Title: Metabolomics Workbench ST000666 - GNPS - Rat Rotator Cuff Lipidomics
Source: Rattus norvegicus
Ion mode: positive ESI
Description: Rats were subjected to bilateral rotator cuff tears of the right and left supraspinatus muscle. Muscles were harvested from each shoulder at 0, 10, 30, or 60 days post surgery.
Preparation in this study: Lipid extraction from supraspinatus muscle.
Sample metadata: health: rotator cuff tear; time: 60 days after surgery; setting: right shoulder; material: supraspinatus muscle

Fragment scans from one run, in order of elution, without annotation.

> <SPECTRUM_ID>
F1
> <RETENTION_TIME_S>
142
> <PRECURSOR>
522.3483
# Peak m/z | rel_int
184.0707 | 0.01
310.3092 | 0.03
327.2910 | 0.01
328.3202 | 1.00
341.3043 | 0.06
369.3015 | 0.02
428.3717 | 0.40
464.3118 | 0.01
482.3214 | 0.05
482.4037 | 0.01
522.3489 | 0.17

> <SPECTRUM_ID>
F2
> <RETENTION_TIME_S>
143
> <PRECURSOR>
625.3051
# Peak m/z | rel_int
184.0733 | 0.19
341.3064 | 0.02
506.3591 | 0.13
524.3696 | 1.00
582.4211 | 0.05
625.3101 | 0.13

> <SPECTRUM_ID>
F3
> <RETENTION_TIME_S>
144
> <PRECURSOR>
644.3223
# Peak m/z | rel_int
184.0734 | 0.04
203.0063 | 0.03
262.0803 | 0.03
506.3594 | 0.13
524.3694 | 1.00
541.2197 | 0.12
546.3519 | 0.09
562.3163 | 0.03
582.4183 | 0.04
625.3154 | 0.48
625.4227 | 0.03
625.4499 | 0.04
625.5058 | 0.03
644.3213 | 0.36

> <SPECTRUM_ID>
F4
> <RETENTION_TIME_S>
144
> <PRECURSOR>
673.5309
# Peak m/z | rel_int
203.0040 | 0.11
262.0818 | 0.10
506.3556 | 0.12
524.3682 | 0.94
541.2178 | 0.43
546.3641 | 0.12
562.3329 | 0.09
613.1970 | 0.12
625.3134 | 0.46
625.3458 | 0.10
644.3203 | 1.00
644.3930 | 0.23
644.4535 | 0.10
673.5257 | 0.23

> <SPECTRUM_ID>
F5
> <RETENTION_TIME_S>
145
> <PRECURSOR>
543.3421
# Peak m/z | rel_int
104.1075 | 0.03
124.9994 | 0.01
166.0628 | 0.03
181.0255 | 0.01
184.0736 | 1.00
258.1111 | 0.03
341.3048 | 0.14
447.2882 | 0.05
506.2933 | 0.01
506.3589 | 0.36
524.3700 | 0.53

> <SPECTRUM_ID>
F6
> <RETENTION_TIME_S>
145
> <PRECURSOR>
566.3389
# Peak m/z | rel_int
184.0730 | 0.44
341.3043 | 0.19
371.0532 | 0.12
372.0595 | 0.15
425.3259 | 0.56
447.2820 | 0.11
477.2253 | 0.07
506.2984 | 0.11
506.3589 | 0.77
524.3685 | 1.00
543.3457 | 0.15
557.1969 | 0.06
562.3159 | 0.13
566.3452 | 0.42

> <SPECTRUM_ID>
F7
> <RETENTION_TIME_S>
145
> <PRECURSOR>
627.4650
# Peak m/z | rel_int
104.1074 | 0.08
184.0736 | 0.08
185.0750 | 0.01
506.3622 | 0.01
507.3637 | 0.08
524.3691 | 0.11
525.3738 | 0.88
543.3396 | 0.02
583.4233 | 0.06
625.4941 | 0.02
627.4688 | 1.00

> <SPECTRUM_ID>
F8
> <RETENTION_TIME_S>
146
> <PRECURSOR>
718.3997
# Peak m/z | rel_int
184.0726 | 0.07
506.3588 | 0.05
524.3689 | 1.00
525.3707 | 0.03
543.3409 | 0.01
627.4678 | 0.15
718.3974 | 0.18

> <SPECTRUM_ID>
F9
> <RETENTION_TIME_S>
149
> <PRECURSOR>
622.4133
# Peak m/z | rel_int
104.1072 | 0.03
162.9460 | 0.02
184.0727 | 0.31
326.3437 | 0.07
326.3780 | 0.42
446.0264 | 0.02
447.2168 | 0.06
459.2201 | 0.02
477.2271 | 0.07
503.2427 | 0.07
506.2914 | 0.17
562.3174 | 0.20
604.0355 | 0.03
622.4049 | 1.00

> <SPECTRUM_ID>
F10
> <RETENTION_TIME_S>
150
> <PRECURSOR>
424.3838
# Peak m/z | rel_int
59.0638 | 0.07
217.0172 | 1.00
239.1489 | 0.04
322.2113 | 0.02
323.2123 | 0.04
327.0807 | 0.03
339.2226 | 0.02
341.2310 | 0.04
407.3342 | 0.02
411.0463 | 0.22
411.1722 | 0.05
411.2899 | 0.03
411.3538 | 0.03
424.3849 | 0.06

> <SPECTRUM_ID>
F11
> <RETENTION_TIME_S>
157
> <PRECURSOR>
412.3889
# Peak m/z | rel_int
59.0630 | 1.00
217.0172 | 0.05
218.0188 | 0.03
250.9965 | 0.01
301.2892 | 0.03
311.0133 | 0.01
318.3150 | 0.02
319.2705 | 0.02
319.2962 | 0.05
336.2919 | 0.02
336.3264 | 0.12
353.9474 | 0.01
377.3475 | 0.01
412.3904 | 0.68

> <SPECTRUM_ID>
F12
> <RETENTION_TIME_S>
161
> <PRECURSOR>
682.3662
# Peak m/z | rel_int
184.0725 | 0.12
355.3182 | 0.01
520.3751 | 0.10
538.2406 | 0.01
538.3846 | 1.00
581.2342 | 0.01
622.0400 | 0.01
637.2997 | 0.01
682.3596 | 0.08

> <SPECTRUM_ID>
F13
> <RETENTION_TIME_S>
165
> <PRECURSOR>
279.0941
# Peak m/z | rel_int
98.9733 | 0.04
136.9296 | 0.03
149.0219 | 1.00
154.0737 | 0.05
158.9954 | 0.09
159.0305 | 0.12
173.0489 | 0.05
177.0383 | 0.04
178.0628 | 0.02
196.1425 | 0.02
201.0448 | 0.14
205.0826 | 0.06
237.1670 | 0.03
279.0934 | 0.40

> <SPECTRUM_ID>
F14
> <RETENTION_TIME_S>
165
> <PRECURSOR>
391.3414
# Peak m/z | rel_int
71.0878 | 0.11
149.0223 | 1.00
167.0338 | 0.12
195.0350 | 0.29
196.0376 | 0.25
197.0410 | 0.20
219.0598 | 0.29
239.2327 | 0.10
279.0932 | 0.90
296.2990 | 0.12
313.2699 | 0.38
331.2074 | 0.19
331.2501 | 0.12
331.2771 | 0.14

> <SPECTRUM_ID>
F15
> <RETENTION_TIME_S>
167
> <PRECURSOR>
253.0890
# Peak m/z | rel_int
59.0635 | 0.43
88.9370 | 0.02
116.9681 | 0.41
134.9782 | 0.03
152.9886 | 0.02
195.0356 | 1.00
253.0883 | 0.05

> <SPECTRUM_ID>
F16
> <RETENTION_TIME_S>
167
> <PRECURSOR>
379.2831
# Peak m/z | rel_int
101.0619 | 0.04
143.1520 | 0.05
149.0224 | 0.25
151.0966 | 0.17
195.0339 | 0.51
247.2407 | 0.21
265.2544 | 0.30
339.2918 | 0.36
347.2493 | 0.08
347.3149 | 0.68
357.3025 | 0.14
364.3125 | 0.08
364.3405 | 0.08
379.2794 | 1.00

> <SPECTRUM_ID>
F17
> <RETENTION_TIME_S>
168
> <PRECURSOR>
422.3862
# Peak m/z | rel_int
89.0606 | 0.18
149.0235 | 0.09
151.0972 | 0.40
195.0357 | 0.18
232.9646 | 0.13
265.2518 | 0.22
319.2843 | 0.99
339.2855 | 0.24
347.3122 | 0.55
357.2975 | 0.10
364.3279 | 0.18
379.2317 | 0.15
379.2827 | 1.00
405.3596 | 0.45

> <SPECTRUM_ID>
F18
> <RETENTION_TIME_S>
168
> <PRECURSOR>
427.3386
# Peak m/z | rel_int
195.0341 | 0.12
247.2417 | 0.24
265.2517 | 0.15
301.2798 | 0.12
319.2836 | 1.00
339.2317 | 0.08
339.2854 | 0.13
347.3115 | 0.33
357.2951 | 0.16
379.2814 | 0.67
379.3093 | 0.21
405.3573 | 0.26
422.3863 | 0.55
427.3359 | 0.71

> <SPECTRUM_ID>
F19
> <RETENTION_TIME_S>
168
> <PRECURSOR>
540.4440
# Peak m/z | rel_int
184.0731 | 0.14
294.3180 | 0.34
311.2937 | 0.13
312.3282 | 0.16
430.3881 | 0.18
448.3195 | 0.13
466.3307 | 1.00
473.2968 | 0.14
508.3726 | 0.53
508.4107 | 0.10
532.3187 | 0.10
532.3652 | 0.10
532.3983 | 0.10
540.4452 | 0.24

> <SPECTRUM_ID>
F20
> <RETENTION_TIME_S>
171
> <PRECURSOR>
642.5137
# Peak m/z | rel_int
177.1115 | 0.02
184.0733 | 0.05
299.2949 | 0.01
343.3169 | 0.02
407.3186 | 0.01
415.2539 | 0.03
449.2409 | 0.07
492.3483 | 0.02
493.4213 | 0.02
510.2958 | 0.15
510.3919 | 1.00
560.3632 | 0.02
625.4905 | 0.11
642.5136 | 0.74

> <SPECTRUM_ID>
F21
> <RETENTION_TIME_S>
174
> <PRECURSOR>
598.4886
# Peak m/z | rel_int
177.1110 | 0.04
184.0703 | 0.04
299.2936 | 0.02
343.3224 | 0.03
371.2271 | 0.03
381.3033 | 0.02
493.4014 | 0.02
520.3771 | 0.07
538.3849 | 1.00
559.2407 | 0.03
559.3248 | 0.04
559.4085 | 0.24
581.4596 | 0.28
598.4875 | 0.93

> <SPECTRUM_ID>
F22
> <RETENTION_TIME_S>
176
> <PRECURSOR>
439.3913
# Peak m/z | rel_int
59.0629 | 0.06
195.0346 | 0.50
268.9506 | 0.11
285.0074 | 0.06
295.0046 | 0.04
310.9950 | 0.15
329.0045 | 0.24
353.0445 | 0.10
355.0724 | 0.06
369.3487 | 0.12
371.0534 | 1.00
371.1708 | 0.05
371.2444 | 0.07
371.3184 | 0.05

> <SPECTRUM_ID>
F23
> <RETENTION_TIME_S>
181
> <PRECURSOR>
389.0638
# Peak m/z | rel_int
116.9680 | 0.10
134.9786 | 0.02
152.9888 | 0.02
195.0360 | 1.00
286.3104 | 0.07
329.0061 | 0.01
371.0539 | 0.18
389.0653 | 0.05

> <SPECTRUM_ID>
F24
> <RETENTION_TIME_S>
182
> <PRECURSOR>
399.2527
# Peak m/z | rel_int
195.0354 | 1.00
199.0692 | 0.02
256.9670 | 0.02
299.1623 | 0.05
310.9970 | 0.02
329.0069 | 0.02
338.9654 | 0.04
353.0436 | 0.02
371.0528 | 0.28
381.3210 | 0.02
389.0595 | 0.06
399.2494 | 0.11

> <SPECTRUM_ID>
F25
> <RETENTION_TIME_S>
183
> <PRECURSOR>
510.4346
# Peak m/z | rel_int
177.1110 | 0.13
184.0729 | 0.24
239.1489 | 0.23
283.1738 | 0.10
371.0507 | 0.08
399.2476 | 0.10
399.3224 | 0.06
421.3520 | 0.11
438.2892 | 0.08
438.3690 | 0.09
438.3904 | 0.16
492.3470 | 0.08
493.4080 | 0.79
510.4363 | 1.00

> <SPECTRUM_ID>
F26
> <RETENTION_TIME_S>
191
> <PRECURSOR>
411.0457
# Peak m/z | rel_int
217.0176 | 1.00
367.2812 | 0.31
411.0458 | 0.15

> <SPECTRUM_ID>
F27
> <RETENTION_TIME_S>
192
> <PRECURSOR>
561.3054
# Peak m/z | rel_int
217.0177 | 1.00
329.2367 | 0.01
367.2807 | 0.05
411.0450 | 0.11
501.2715 | 0.01
519.2880 | 0.03
561.3108 | 0.12

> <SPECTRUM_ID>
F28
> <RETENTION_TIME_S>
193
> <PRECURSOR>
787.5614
# Peak m/z | rel_int
184.0718 | 0.11
217.0176 | 0.36
309.2100 | 0.08
327.2193 | 0.10
367.2797 | 0.05
383.2457 | 0.08
411.0485 | 0.04
443.2661 | 0.64
503.2038 | 0.07
561.3148 | 0.15
635.4869 | 0.05
653.4970 | 0.05
727.5331 | 0.25
787.5553 | 1.00

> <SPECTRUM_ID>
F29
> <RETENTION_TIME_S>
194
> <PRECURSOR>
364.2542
# Peak m/z | rel_int
146.8730 | 0.11
148.8891 | 0.11
250.9903 | 0.15
269.0032 | 0.60
287.0127 | 0.14
293.0137 | 0.09
311.0131 | 0.32
317.2844 | 0.20
323.2271 | 0.73
329.2940 | 0.25
334.3140 | 0.32
341.2354 | 1.00
347.3092 | 0.19
364.2491 | 0.10

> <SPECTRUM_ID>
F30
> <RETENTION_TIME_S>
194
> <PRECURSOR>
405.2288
# Peak m/z | rel_int
195.0355 | 0.06
211.0286 | 0.02
269.0032 | 0.08
311.0175 | 0.04
317.2827 | 0.03
323.2261 | 0.73
329.2958 | 0.10
334.3112 | 0.07
341.2353 | 1.00
347.3035 | 0.07
359.2478 | 0.07
364.2498 | 0.06
364.2727 | 0.02
405.2265 | 0.23

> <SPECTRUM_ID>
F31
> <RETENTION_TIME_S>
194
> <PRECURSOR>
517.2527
# Peak m/z | rel_int
148.8873 | 0.04
195.0370 | 0.04
232.9859 | 0.10
250.9922 | 0.12
269.0028 | 0.16
323.2248 | 0.41
329.2973 | 0.07
341.2354 | 1.00
347.3038 | 0.04
359.2448 | 0.09
364.2535 | 0.08
383.2810 | 0.04
405.2299 | 0.24
517.2539 | 0.84

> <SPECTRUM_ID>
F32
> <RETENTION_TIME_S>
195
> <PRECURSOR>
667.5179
# Peak m/z | rel_int
269.0032 | 0.16
309.2084 | 0.10
327.2155 | 0.10
341.2342 | 0.14
442.9858 | 0.17
443.2520 | 0.17
503.2413 | 0.32
517.2517 | 0.56
577.2723 | 0.24
577.2947 | 0.11
619.0081 | 0.24
637.2930 | 0.22
637.4241 | 0.20
667.5201 | 1.00

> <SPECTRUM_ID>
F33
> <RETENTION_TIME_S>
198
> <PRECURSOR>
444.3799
# Peak m/z | rel_int
59.0631 | 0.73
175.1475 | 0.04
193.1587 | 0.03
228.1951 | 0.10
310.2118 | 0.07
311.2936 | 0.05
324.2256 | 0.04
325.3114 | 0.06
327.2210 | 0.03
328.2208 | 0.10
341.2385 | 0.04
399.2531 | 0.04
427.3085 | 0.07
444.3795 | 1.00

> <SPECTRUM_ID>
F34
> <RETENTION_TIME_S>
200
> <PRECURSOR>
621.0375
# Peak m/z | rel_int
188.1061 | 0.04
216.1375 | 0.09
231.1472 | 0.05
250.9933 | 0.03
333.1614 | 0.04
375.2056 | 0.17
377.2220 | 0.06
416.2545 | 0.03
418.2538 | 0.06
427.0086 | 0.08
433.2838 | 1.00
445.0219 | 0.16
603.0299 | 0.12
621.0386 | 0.23

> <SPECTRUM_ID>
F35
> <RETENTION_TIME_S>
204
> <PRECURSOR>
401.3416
# Peak m/z | rel_int
59.0625 | 0.03
145.0993 | 0.01
157.0999 | 0.01
175.1103 | 0.02
285.2973 | 0.02
289.2546 | 0.01
311.2929 | 0.01
312.2988 | 0.02
326.3056 | 1.00
326.3780 | 0.04
365.3243 | 0.01
366.2354 | 0.02
383.3324 | 0.10
401.3404 | 0.46

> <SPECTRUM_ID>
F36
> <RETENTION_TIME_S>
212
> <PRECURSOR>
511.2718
# Peak m/z | rel_int
59.0630 | 0.49
144.1305 | 0.10
184.0718 | 0.11
242.2788 | 0.20
242.2910 | 0.34
322.8675 | 0.15
323.1524 | 0.15
390.9744 | 0.75
408.9771 | 1.00
408.9967 | 0.29
426.3202 | 0.17
426.3631 | 0.54
451.0015 | 0.18
511.2764 | 0.56

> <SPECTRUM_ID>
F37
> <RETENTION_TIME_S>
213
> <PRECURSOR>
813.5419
# Peak m/z | rel_int
184.0728 | 0.12
630.4765 | 0.01
754.4700 | 0.02
772.5520 | 0.21
790.5598 | 1.00
813.5436 | 0.21

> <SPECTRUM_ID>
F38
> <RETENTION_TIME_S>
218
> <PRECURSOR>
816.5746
# Peak m/z | rel_int
184.0721 | 0.15
604.0317 | 0.01
758.5664 | 0.01
780.5270 | 0.01
798.5615 | 0.21
813.9914 | 0.01
816.5703 | 1.00

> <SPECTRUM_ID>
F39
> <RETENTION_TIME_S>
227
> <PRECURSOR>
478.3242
# Peak m/z | rel_int
195.0345 | 0.34
272.2632 | 0.02
284.2937 | 1.00
343.2674 | 0.02
360.2869 | 0.02
365.3144 | 0.01
383.3329 | 0.04
401.2120 | 0.03
401.3413 | 0.45
460.3777 | 0.04
466.2789 | 0.02
466.3321 | 0.02
466.4331 | 0.05
478.3253 | 0.08

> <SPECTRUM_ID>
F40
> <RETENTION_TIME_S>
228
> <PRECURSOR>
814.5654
# Peak m/z | rel_int
184.0720 | 0.25
770.5247 | 0.01
788.5414 | 0.75
796.5426 | 0.22
814.5554 | 1.00

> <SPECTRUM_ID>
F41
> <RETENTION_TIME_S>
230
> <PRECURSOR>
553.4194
# Peak m/z | rel_int
59.0632 | 0.21
319.2990 | 0.03
336.3277 | 0.06
379.3583 | 0.09
421.3652 | 0.17
431.3528 | 0.03
449.3595 | 0.07
467.3694 | 0.09
477.3527 | 0.07
495.3694 | 0.12
512.3418 | 0.03
512.3932 | 0.13
512.4235 | 0.02
553.4198 | 1.00

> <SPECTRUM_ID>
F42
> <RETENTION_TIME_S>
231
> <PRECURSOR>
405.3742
# Peak m/z | rel_int
59.0617 | 0.02
71.0905 | 0.02
149.0224 | 0.02
174.1237 | 0.02
184.0733 | 0.02
195.0346 | 0.15
211.0298 | 0.06
211.1579 | 0.02
232.9989 | 0.02
237.2325 | 0.08
277.9794 | 0.02
284.2939 | 0.03
322.1804 | 0.03
405.3715 | 1.00

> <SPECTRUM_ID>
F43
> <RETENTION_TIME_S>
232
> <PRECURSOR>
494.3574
# Peak m/z | rel_int
195.0365 | 0.06
211.0339 | 0.03
237.2304 | 0.05
300.2890 | 0.04
322.3444 | 0.22
340.3554 | 0.07
405.2095 | 0.03
405.2573 | 0.05
405.2900 | 0.05
405.3163 | 0.06
405.3725 | 0.75
405.4181 | 1.00
476.3511 | 0.12
494.3571 | 0.56

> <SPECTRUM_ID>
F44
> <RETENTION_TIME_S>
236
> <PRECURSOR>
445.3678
# Peak m/z | rel_int
151.0753 | 0.04
165.0905 | 0.09
177.0896 | 0.03
181.0859 | 0.02
195.0351 | 0.02
205.1229 | 0.02
359.0312 | 0.04
385.3458 | 0.05
399.3615 | 0.03
403.3564 | 0.10
417.3722 | 0.09
427.3612 | 0.20
429.0813 | 0.02
445.3670 | 1.00

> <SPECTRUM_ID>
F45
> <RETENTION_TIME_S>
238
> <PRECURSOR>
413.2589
# Peak m/z | rel_int
148.8891 | 0.11
217.0168 | 0.08
232.9817 | 0.29
250.9932 | 0.36
269.0039 | 0.69
287.0137 | 0.11
287.2342 | 0.11
293.0025 | 0.35
301.1407 | 0.23
311.0129 | 1.00
319.2181 | 0.11
319.2632 | 0.78
329.0255 | 0.10
353.0613 | 0.19

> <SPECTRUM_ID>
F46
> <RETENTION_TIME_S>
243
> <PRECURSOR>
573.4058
# Peak m/z | rel_int
59.0635 | 0.16
195.0340 | 0.14
289.2859 | 0.05
307.2375 | 0.03
307.3011 | 0.09
308.3015 | 0.06
325.0435 | 0.03
325.1519 | 0.05
325.1943 | 0.06
325.2301 | 0.10
325.2760 | 0.04
325.3239 | 0.53
429.0401 | 0.07
573.4059 | 1.00

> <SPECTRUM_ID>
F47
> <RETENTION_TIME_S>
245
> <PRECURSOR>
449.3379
# Peak m/z | rel_int
59.0625 | 1.00
149.0223 | 0.05
167.0337 | 0.02
195.0366 | 0.04
196.0418 | 0.02
242.2824 | 0.05
255.0030 | 0.06
279.1577 | 0.07
312.2970 | 0.03
391.2841 | 0.28
419.3806 | 0.02
431.0210 | 0.05
436.3444 | 0.08
436.4006 | 0.04

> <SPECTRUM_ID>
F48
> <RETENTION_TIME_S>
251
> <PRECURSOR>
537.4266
# Peak m/z | rel_int
59.0629 | 0.24
153.0544 | 0.04
237.1516 | 0.03
238.9987 | 0.05
265.1886 | 0.04
279.2018 | 0.04
293.2139 | 0.06
307.2261 | 0.03
321.2425 | 0.04
419.3512 | 0.27
461.3622 | 0.17
479.2990 | 0.05
479.3713 | 0.73
537.4258 | 1.00

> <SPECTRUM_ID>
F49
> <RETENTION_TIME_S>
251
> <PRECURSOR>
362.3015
# Peak m/z | rel_int
133.1053 | 0.03
147.1140 | 0.04
195.0362 | 0.03
203.1818 | 0.05
256.2624 | 0.54
263.1975 | 0.02
280.0985 | 0.03
296.9618 | 0.06
338.2031 | 0.09
338.2623 | 0.03
338.2896 | 0.04
338.3418 | 1.00
345.2690 | 0.11
362.3021 | 0.21

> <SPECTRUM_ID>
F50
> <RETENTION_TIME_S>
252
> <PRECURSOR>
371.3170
# Peak m/z | rel_int
116.9676 | 0.12
129.0543 | 0.10
147.0641 | 0.05
184.8538 | 0.06
195.0348 | 1.00
241.1799 | 0.08
256.2651 | 0.05
259.1888 | 0.06
268.9472 | 0.09
310.9957 | 0.12
329.0056 | 0.22
338.3425 | 0.18
362.3022 | 0.06
371.3149 | 0.11

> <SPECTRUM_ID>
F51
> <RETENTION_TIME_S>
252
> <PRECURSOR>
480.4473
# Peak m/z | rel_int
59.0635 | 0.13
195.0355 | 0.84
241.1797 | 0.06
256.2640 | 0.06
259.1905 | 0.08
268.9481 | 0.12
286.3104 | 0.20
310.9962 | 0.17
329.0079 | 0.24
338.3470 | 0.08
362.2999 | 0.08
371.0534 | 1.00
371.3159 | 0.19
480.4492 | 0.21

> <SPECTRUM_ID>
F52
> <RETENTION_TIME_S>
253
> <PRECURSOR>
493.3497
# Peak m/z | rel_int
195.0350 | 0.37
268.9476 | 0.19
286.3112 | 0.90
310.9926 | 0.17
329.0078 | 0.25
371.0529 | 1.00
371.3198 | 0.34
420.3629 | 0.20
433.0249 | 0.27
433.2526 | 0.26
476.3667 | 0.30
480.3354 | 0.35
480.3806 | 0.32
480.4503 | 0.90

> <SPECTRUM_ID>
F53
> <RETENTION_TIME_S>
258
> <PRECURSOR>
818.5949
# Peak m/z | rel_int
184.0731 | 0.14
441.9876 | 0.01
635.4720 | 0.01
759.4590 | 0.01
760.5878 | 0.01
762.5046 | 0.01
780.3093 | 0.01
780.5396 | 0.10
800.5768 | 0.22
815.9957 | 0.01
818.5908 | 1.00

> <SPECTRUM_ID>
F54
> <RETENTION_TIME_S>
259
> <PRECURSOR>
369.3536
# Peak m/z | rel_int
135.1152 | 0.03
147.1154 | 0.07
149.1325 | 0.03
161.1333 | 0.06
173.1311 | 0.02
175.1469 | 0.05
215.1799 | 0.03
259.2429 | 0.02
324.2969 | 0.03
324.3252 | 1.00
326.9848 | 0.03
327.2997 | 0.02
351.3458 | 0.05
369.3512 | 0.64

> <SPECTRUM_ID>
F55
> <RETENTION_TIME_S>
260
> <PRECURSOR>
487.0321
# Peak m/z | rel_int
146.8727 | 0.09
232.9812 | 0.11
250.9933 | 0.13
269.0039 | 0.11
324.3273 | 0.08
324.9059 | 0.09
342.9150 | 0.15
369.3829 | 0.09
377.2724 | 1.00
395.2852 | 0.17
427.0093 | 0.54
445.0210 | 0.84
459.2742 | 0.97
487.0326 | 0.25

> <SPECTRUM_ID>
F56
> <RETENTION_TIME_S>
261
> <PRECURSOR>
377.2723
# Peak m/z | rel_int
167.0402 | 0.01
199.0732 | 0.02
256.9561 | 0.02
256.9693 | 0.10
274.9731 | 0.08
292.9854 | 0.02
377.2719 | 1.00

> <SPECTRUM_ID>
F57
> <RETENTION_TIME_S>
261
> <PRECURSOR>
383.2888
# Peak m/z | rel_int
59.0647 | 0.01
181.0473 | 0.01
183.1144 | 0.01
189.0426 | 0.01
199.0573 | 0.01
256.9648 | 0.01
274.9794 | 0.06
275.0087 | 0.01
305.1888 | 0.03
376.0801 | 0.02
377.1788 | 0.03
377.2728 | 1.00
383.2892 | 0.27

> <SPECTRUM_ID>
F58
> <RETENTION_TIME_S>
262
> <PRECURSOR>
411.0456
# Peak m/z | rel_int
217.0172 | 1.00
377.2721 | 0.16
383.2874 | 0.07
383.3294 | 0.01
383.3708 | 0.01
395.2838 | 0.03
411.0472 | 0.13

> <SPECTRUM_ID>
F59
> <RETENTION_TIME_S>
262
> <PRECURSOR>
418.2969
# Peak m/z | rel_int
217.0170 | 1.00
274.9734 | 0.02
292.9849 | 0.01
376.0820 | 0.02
377.2711 | 0.91
383.2888 | 0.07
383.3442 | 0.02
395.2809 | 0.11
411.0488 | 0.19
411.3632 | 0.01

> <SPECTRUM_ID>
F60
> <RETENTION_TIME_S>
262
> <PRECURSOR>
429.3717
# Peak m/z | rel_int
165.0910 | 0.05
195.0356 | 0.17
217.0175 | 0.29
235.0773 | 0.02
329.0092 | 0.07
371.0531 | 0.33
377.2721 | 1.00
383.2882 | 0.05
395.2805 | 0.24
411.0431 | 0.12
411.3655 | 0.06
418.2604 | 0.04
418.2939 | 0.05
429.3717 | 0.93

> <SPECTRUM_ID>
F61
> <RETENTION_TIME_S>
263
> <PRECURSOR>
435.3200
# Peak m/z | rel_int
171.1129 | 0.04
195.0349 | 0.07
197.1319 | 0.03
217.0156 | 0.04
268.2564 | 0.04
329.0158 | 0.04
352.1898 | 0.04
353.0401 | 0.05
371.0518 | 0.19
377.2694 | 0.60
383.2863 | 0.03
395.2815 | 0.17
411.0573 | 0.04
429.3705 | 1.00

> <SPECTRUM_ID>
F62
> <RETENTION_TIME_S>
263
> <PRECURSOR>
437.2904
# Peak m/z | rel_int
59.0648 | 0.05
195.0350 | 0.05
243.0959 | 0.03
371.0522 | 0.08
377.2728 | 1.00
395.2823 | 0.21
411.0412 | 0.03
411.3574 | 0.04
418.2730 | 0.03
419.3885 | 0.04
429.3720 | 0.43
435.2359 | 0.07
435.2870 | 0.05
435.3484 | 0.05

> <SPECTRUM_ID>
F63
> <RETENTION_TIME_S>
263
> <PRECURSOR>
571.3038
# Peak m/z | rel_int
269.0036 | 0.05
371.0536 | 0.04
377.2717 | 1.00
393.0276 | 0.05
395.2827 | 0.19
429.3693 | 0.26
435.3242 | 0.04
437.2265 | 0.04
437.2498 | 0.06
437.2976 | 0.05
437.3407 | 0.11
437.4035 | 0.04
511.2582 | 0.04
571.2953 | 0.42

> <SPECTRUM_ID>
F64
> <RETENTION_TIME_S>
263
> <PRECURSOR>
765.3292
# Peak m/z | rel_int
250.9973 | 0.07
269.0071 | 0.11
377.2709 | 0.71
395.2845 | 0.13
427.0094 | 0.37
429.3700 | 0.21
437.3932 | 0.06
445.0215 | 0.54
571.3014 | 0.83
571.3548 | 0.11
571.4642 | 0.09
571.4843 | 0.09
624.5076 | 0.10
765.3331 | 1.00

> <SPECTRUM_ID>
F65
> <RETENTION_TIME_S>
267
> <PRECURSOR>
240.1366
# Peak m/z | rel_int
84.0804 | 0.37
85.0405 | 1.00
97.0638 | 0.04
127.0838 | 0.73
158.0152 | 0.17
180.0667 | 0.18
195.0291 | 0.06
198.0884 | 0.19

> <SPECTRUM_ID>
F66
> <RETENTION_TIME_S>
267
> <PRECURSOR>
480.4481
# Peak m/z | rel_int
149.1294 | 0.03
282.2798 | 0.03
296.3338 | 0.07
303.3050 | 0.14
321.3152 | 0.27
338.3421 | 1.00
419.3513 | 0.08
420.3323 | 0.06
435.3344 | 0.06
443.3572 | 0.04
461.3630 | 0.08
461.3828 | 0.04
463.3754 | 0.04
480.4525 | 0.06

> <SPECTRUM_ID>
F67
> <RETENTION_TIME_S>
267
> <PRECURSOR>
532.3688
# Peak m/z | rel_int
116.9692 | 0.03
195.0351 | 1.00
268.2567 | 0.02
296.3331 | 0.02
303.3083 | 0.07
321.3156 | 0.13
338.3431 | 0.54
378.3213 | 0.02
419.3463 | 0.02
420.3270 | 0.13
439.2802 | 0.04
443.3556 | 0.04
480.4537 | 0.02
532.3721 | 0.10

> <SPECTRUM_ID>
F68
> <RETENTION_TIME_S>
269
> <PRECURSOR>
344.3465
# Peak m/z | rel_int
228.2253 | 0.01
298.3372 | 0.01
303.3084 | 0.05
305.3123 | 0.08
322.3195 | 0.01
323.3223 | 0.15
327.0742 | 0.02
340.3487 | 1.00
341.8144 | 0.01
344.3506 | 0.57

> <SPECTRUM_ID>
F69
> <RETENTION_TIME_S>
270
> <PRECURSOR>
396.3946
# Peak m/z | rel_int
59.0638 | 0.61
149.0230 | 0.03
303.3034 | 0.01
321.3155 | 0.03
338.3418 | 0.21
360.3247 | 1.00
396.3962 | 0.07

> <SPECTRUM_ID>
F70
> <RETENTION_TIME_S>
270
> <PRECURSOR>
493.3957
# Peak m/z | rel_int
59.0625 | 0.07
201.0473 | 0.03
239.0049 | 0.03
321.3216 | 0.03
338.3399 | 0.20
360.3238 | 1.00
379.2180 | 0.02
392.2968 | 0.02
396.0778 | 0.04
396.2278 | 0.02
396.3495 | 0.05
396.3943 | 0.21
433.0206 | 0.09
493.3962 | 0.07

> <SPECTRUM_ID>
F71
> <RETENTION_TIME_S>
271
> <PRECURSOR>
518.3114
# Peak m/z | rel_int
180.9794 | 0.15
195.0331 | 0.02
198.9863 | 0.04
238.9996 | 0.03
338.3400 | 0.11
360.3248 | 1.00
379.2074 | 0.03
396.3928 | 0.12
410.2801 | 0.03
433.0381 | 0.03
458.2959 | 0.07
493.4165 | 0.25
493.4481 | 0.02
518.3111 | 0.51

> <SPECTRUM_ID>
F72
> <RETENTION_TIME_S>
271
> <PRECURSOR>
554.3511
# Peak m/z | rel_int
180.9801 | 0.03
198.9877 | 0.02
217.0178 | 1.00
360.3248 | 0.46
396.4070 | 0.03
410.2837 | 0.02
458.2932 | 0.04
493.2893 | 0.02
493.4154 | 0.07
494.2618 | 0.02
518.3116 | 0.20
518.4291 | 0.05
518.4484 | 0.03
554.3541 | 0.17

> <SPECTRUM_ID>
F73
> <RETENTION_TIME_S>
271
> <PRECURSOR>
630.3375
# Peak m/z | rel_int
217.0179 | 0.76
232.9819 | 0.13
250.9933 | 0.16
269.0043 | 0.12
287.0168 | 0.05
293.0052 | 0.15
311.0140 | 0.18
360.3244 | 0.20
493.4196 | 0.05
518.3110 | 0.15
518.4376 | 0.04
554.3521 | 0.17
570.3159 | 1.00
630.3378 | 0.48

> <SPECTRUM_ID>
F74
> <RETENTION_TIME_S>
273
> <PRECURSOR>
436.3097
# Peak m/z | rel_int
279.0935 | 0.02
295.0359 | 0.02
321.3157 | 0.03
337.1165 | 0.01
337.2732 | 0.98
337.3514 | 0.01
374.2731 | 0.04
376.2891 | 0.27
390.2643 | 0.01
392.2808 | 0.04
394.2975 | 0.47
408.3191 | 0.02
419.3810 | 0.05
436.3094 | 1.00

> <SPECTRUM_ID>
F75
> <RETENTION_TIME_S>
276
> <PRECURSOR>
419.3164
# Peak m/z | rel_int
57.0725 | 0.02
71.0867 | 0.03
85.1017 | 0.02
127.1489 | 0.01
149.0222 | 0.21
275.1656 | 0.04
293.1732 | 0.04
314.9869 | 0.02
361.2394 | 0.02
367.3358 | 0.02
385.1978 | 0.02
385.2737 | 1.00
385.3481 | 0.05
419.3147 | 0.15

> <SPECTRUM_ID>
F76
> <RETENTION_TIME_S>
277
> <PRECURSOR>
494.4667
# Peak m/z | rel_int
58.8874 | 0.01
59.0632 | 0.76
195.0378 | 0.02
300.1534 | 0.03
300.2926 | 0.01
429.3314 | 0.02
436.3025 | 0.01
458.2877 | 0.01
477.3191 | 0.02
477.4231 | 0.01
494.4641 | 1.00

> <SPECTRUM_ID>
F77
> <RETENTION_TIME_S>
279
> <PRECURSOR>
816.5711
# Peak m/z | rel_int
184.0725 | 0.17
433.4028 | 0.01
758.5647 | 0.02
772.5455 | 0.93
798.5625 | 0.01
816.5736 | 1.00

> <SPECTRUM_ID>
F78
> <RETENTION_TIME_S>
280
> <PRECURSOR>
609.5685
# Peak m/z | rel_int
59.0631 | 0.38
196.1680 | 0.08
272.2317 | 0.58
415.1883 | 0.04
415.2063 | 0.08
433.4009 | 0.07
433.4121 | 0.11
457.3975 | 0.04
533.5042 | 0.18
533.5240 | 0.07
551.4338 | 0.04
573.4122 | 0.10
592.4037 | 0.08
609.5649 | 1.00

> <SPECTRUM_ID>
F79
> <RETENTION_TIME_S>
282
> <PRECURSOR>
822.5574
# Peak m/z | rel_int
184.0724 | 0.17
337.2725 | 0.07
361.2719 | 0.06
618.0096 | 0.05
618.1789 | 0.08
679.3662 | 0.03
681.5065 | 0.04
758.5651 | 0.22
804.5508 | 0.16
812.2079 | 0.10
812.4716 | 0.02
812.5442 | 0.35
812.6000 | 0.08
822.5560 | 1.00

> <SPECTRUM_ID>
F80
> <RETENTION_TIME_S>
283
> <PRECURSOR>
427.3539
# Peak m/z | rel_int
165.0909 | 0.11
177.0898 | 0.03
191.1041 | 0.02
203.1052 | 0.04
205.1219 | 0.02
217.0252 | 0.02
231.1409 | 0.02
232.9862 | 0.02
303.3041 | 0.11
321.3155 | 0.16
338.2769 | 0.34
338.3411 | 1.00
409.3734 | 0.03
427.3564 | 0.29

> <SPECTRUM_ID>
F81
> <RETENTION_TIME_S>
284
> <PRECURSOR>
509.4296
# Peak m/z | rel_int
59.0628 | 0.45
165.0890 | 0.11
303.3000 | 0.10
321.3182 | 0.14
338.2736 | 0.16
338.3422 | 0.63
390.9712 | 0.08
409.3674 | 0.08
427.3553 | 1.00
445.0192 | 0.10
448.9592 | 0.11
448.9898 | 0.56
450.9846 | 0.08
509.4273 | 0.76

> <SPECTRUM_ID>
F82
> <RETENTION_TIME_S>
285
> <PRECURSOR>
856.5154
# Peak m/z | rel_int
184.0731 | 0.03
223.0509 | 0.02
335.1768 | 0.02
385.2711 | 0.05
445.0242 | 0.04
453.1204 | 0.03
509.1847 | 0.11
565.2408 | 0.06
603.0298 | 0.03
621.0359 | 0.05
621.3095 | 0.31
671.5025 | 0.79
798.5644 | 0.02
856.5109 | 1.00

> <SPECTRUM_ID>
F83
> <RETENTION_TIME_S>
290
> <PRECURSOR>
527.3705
# Peak m/z | rel_int
203.1062 | 0.04
231.1381 | 0.04
269.0045 | 0.05
327.1977 | 0.06
360.9302 | 0.04
427.0110 | 0.06
427.3562 | 0.32
445.0232 | 0.24
445.3678 | 0.28
467.3505 | 0.05
487.0331 | 0.04
487.2804 | 0.05
487.3756 | 0.63
527.3690 | 1.00

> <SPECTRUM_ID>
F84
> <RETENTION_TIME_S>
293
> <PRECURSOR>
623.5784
# Peak m/z | rel_int
59.0633 | 0.13
203.1759 | 0.01
210.1844 | 0.03
227.2110 | 0.02
286.2488 | 0.27
337.2715 | 0.04
339.2896 | 0.01
371.0510 | 0.03
396.3927 | 0.01
547.5178 | 0.19
563.3639 | 0.02
605.5687 | 0.01
621.6191 | 0.01
623.5820 | 1.00

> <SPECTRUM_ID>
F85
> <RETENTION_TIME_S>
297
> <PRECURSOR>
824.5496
# Peak m/z | rel_int
151.0755 | 0.05
184.0729 | 0.70
415.2082 | 0.08
415.3561 | 0.48
599.5006 | 0.07
641.4509 | 0.10
665.5151 | 0.14
668.4231 | 0.11
669.4806 | 0.07
683.5218 | 0.17
765.4496 | 0.11
788.5217 | 0.06
806.5661 | 1.00
821.9737 | 0.05

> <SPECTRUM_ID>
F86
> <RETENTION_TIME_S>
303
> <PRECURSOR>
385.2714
# Peak m/z | rel_int
67.0557 | 0.02
81.0693 | 0.03
91.0540 | 0.03
145.0990 | 0.03
159.1155 | 0.04
171.1178 | 0.03
247.2500 | 0.02
270.3144 | 1.00
274.9745 | 0.04
339.2287 | 0.02
339.2884 | 0.85
339.3412 | 0.04
367.3313 | 0.03
385.2735 | 0.77

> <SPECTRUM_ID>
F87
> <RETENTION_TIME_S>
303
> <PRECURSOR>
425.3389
# Peak m/z | rel_int
59.0622 | 0.02
199.1538 | 0.01
247.2372 | 0.02
255.2255 | 0.01
265.2545 | 0.03
270.3146 | 0.51
339.2892 | 0.51
339.3419 | 0.03
384.0515 | 0.02
385.2731 | 1.00
385.3363 | 0.02
385.3521 | 0.04
385.3769 | 0.01
425.3391 | 0.16

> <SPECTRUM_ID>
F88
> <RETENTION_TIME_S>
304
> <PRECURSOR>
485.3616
# Peak m/z | rel_int
165.0914 | 0.02
193.0850 | 0.03
231.1393 | 0.02
270.3146 | 0.02
289.2859 | 0.08
307.2996 | 0.13
385.2766 | 0.05
385.3456 | 0.04
403.3605 | 0.02
417.3744 | 0.10
425.3416 | 0.05
427.3573 | 0.05
445.3680 | 1.00
485.3576 | 0.20

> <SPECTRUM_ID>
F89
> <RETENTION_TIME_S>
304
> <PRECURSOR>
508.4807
# Peak m/z | rel_int
59.0622 | 0.09
270.3105 | 0.09
307.2984 | 0.07
339.2927 | 0.07
385.2767 | 0.11
385.3495 | 0.06
409.3531 | 0.06
425.3404 | 0.05
427.0051 | 0.05
427.3590 | 0.10
445.0211 | 0.14
445.3659 | 1.00
485.3613 | 0.79
508.4735 | 0.15

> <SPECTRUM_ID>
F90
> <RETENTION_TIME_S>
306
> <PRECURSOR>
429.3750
# Peak m/z | rel_int
149.0950 | 0.02
163.1098 | 0.06
165.0902 | 0.32
177.0914 | 0.03
184.8548 | 0.02
191.1088 | 0.03
195.0354 | 0.40
205.1222 | 0.06
235.0686 | 0.02
268.9485 | 0.05
310.9967 | 0.04
329.0090 | 0.12
371.0520 | 0.74
429.3720 | 1.00

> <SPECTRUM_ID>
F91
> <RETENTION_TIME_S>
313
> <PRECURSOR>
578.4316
# Peak m/z | rel_int
59.0637 | 0.18
537.2874 | 0.01
549.4857 | 0.14
575.3549 | 0.01
575.5015 | 0.50
578.4338 | 1.00
